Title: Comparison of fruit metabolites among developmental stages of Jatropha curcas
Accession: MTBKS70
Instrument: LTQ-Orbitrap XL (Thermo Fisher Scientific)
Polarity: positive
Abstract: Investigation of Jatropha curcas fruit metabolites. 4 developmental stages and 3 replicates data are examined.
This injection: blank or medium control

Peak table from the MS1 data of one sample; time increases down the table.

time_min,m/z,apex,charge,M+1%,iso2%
36.16,248.295,1.6e4,-,-,-
36.19,333.158,4.1e4,-,-,-
36.19,266.244,3.6e4,-,-,-
36.19,266.219,3.1e4,-,-,-
36.19,266.222,2.8e4,-,-,-
36.19,172.580,2.7e4,-,-,-
36.19,336.274,2.4e4,-,-,-
36.19,173.151,2.2e4,-,-,-
36.19,348.311,2.0e4,-,-,-
36.19,133.122,1.8e4,-,-,-
36.19,271.174,1.7e4,-,-,-
36.22,175.133,6.7e4,-,-,-
36.22,249.180,4.3e4,-,-,-
36.22,249.177,3.9e4,-,-,-
36.22,249.233,3.9e4,-,-,-
36.22,249.231,3.4e4,-,-,-
36.22,101.096,3.1e4,-,-,-
36.22,135.102,2.3e4,-,-,-
36.22,249.155,2.2e4,-,-,-
36.22,249.159,2.1e4,-,-,-
36.22,249.257,2.1e4,-,-,-
36.22,249.153,2.0e4,-,-,-
36.22,476.457,1.8e4,-,-,-
36.22,250.121,1.8e4,-,-,-
36.22,691.383,1.8e4,-,-,-
36.25,266.240,6.5e4,-,-,-
36.25,249.224,5.9e4,-,-,-
36.25,249.186,4.3e4,-,-,-
36.25,266.246,2.7e4,-,-,-
36.25,152.066,2.1e4,-,-,-
36.25,266.214,2.1e4,-,-,-
36.25,320.225,1.9e4,-,-,-
36.28,249.226,4.3e4,-,-,-
36.28,249.239,2.3e4,-,-,-
36.30,249.191,6.6e4,-,-,-
36.30,144.080,4.1e4,-,-,-
36.30,271.195,3.7e4,-,-,-
36.30,250.202,3.3e4,-,-,-
36.30,505.361,2.4e4,-,-,-
36.30,266.249,2.2e4,-,-,-
36.30,363.279,2.1e4,-,-,-
36.30,286.191,1.7e4,-,-,-
36.33,534.936,4.6e4,-,-,-
36.33,271.183,4.0e4,-,-,-
36.33,255.214,2.0e4,-,-,-
36.33,299.258,1.6e4,-,-,-
36.39,265.165,6.5e4,-,-,-
36.39,272.222,5.6e4,-,-,-
36.39,271.226,1.7e4,-,-,-
36.39,394.298,1.6e4,-,-,-
36.42,353.230,2.7e4,-,-,-
36.42,353.215,2.1e4,-,-,-
36.42,172.063,1.8e4,-,-,-
36.45,343.230,5.2e4,-,-,-
36.45,198.185,4.7e4,-,-,-
36.45,436.254,3.7e4,-,-,-
36.45,378.267,1.8e4,-,-,-
36.45,1104.705,1.7e4,-,-,-
36.45,691.381,1.7e4,-,-,-
36.48,235.185,6.0e4,-,-,-
36.48,313.237,5.6e4,-,-,-
36.48,235.175,5.0e4,-,-,-
36.48,485.287,3.8e4,-,-,-
36.48,417.314,2.2e4,-,-,-
36.48,419.441,1.8e4,-,-,-
36.48,224.121,1.7e4,-,-,-
36.48,547.935,1.7e4,-,-,-
36.48,333.203,1.6e4,-,-,-
36.51,466.293,3.4e4,-,-,-
36.51,178.035,1.9e4,-,-,-
36.51,694.401,1.7e4,-,-,-
36.51,144.982,1.7e4,-,-,-
36.58,431.256,3.5e4,-,-,-
36.58,300.290,3.4e4,-,-,-
36.58,821.908,3.1e4,-,-,-
36.58,205.086,2.0e4,-,-,-
36.58,760.512,1.9e4,-,-,-
36.58,345.273,1.8e4,-,-,-
36.58,314.269,1.7e4,-,-,-
36.61,206.107,7.1e4,-,-,-
36.61,247.154,5.5e4,-,-,-
36.61,392.228,5.2e4,-,-,-
36.61,1347.086,5.1e4,-,-,-
36.61,226.155,2.7e4,-,-,-
36.61,265.104,2.0e4,-,-,-
36.61,397.183,1.7e4,-,-,-
36.61,280.126,1.7e4,-,-,-
36.61,289.237,1.6e4,-,-,-
36.64,445.229,4.2e4,-,-,-
36.64,169.159,4.1e4,-,-,-
36.64,343.257,2.0e4,-,-,-
36.64,335.258,1.8e4,-,-,-
36.64,330.264,1.7e4,-,-,-
36.64,577.155,1.7e4,-,-,-
36.67,362.254,2.0e4,-,-,-
36.70,1346.083,2.5e4,-,-,-
36.70,345.272,1.9e4,-,-,-
36.70,467.276,1.7e4,-,-,-
36.73,404.283,3.1e4,-,-,-
36.73,322.274,2.8e4,-,-,-
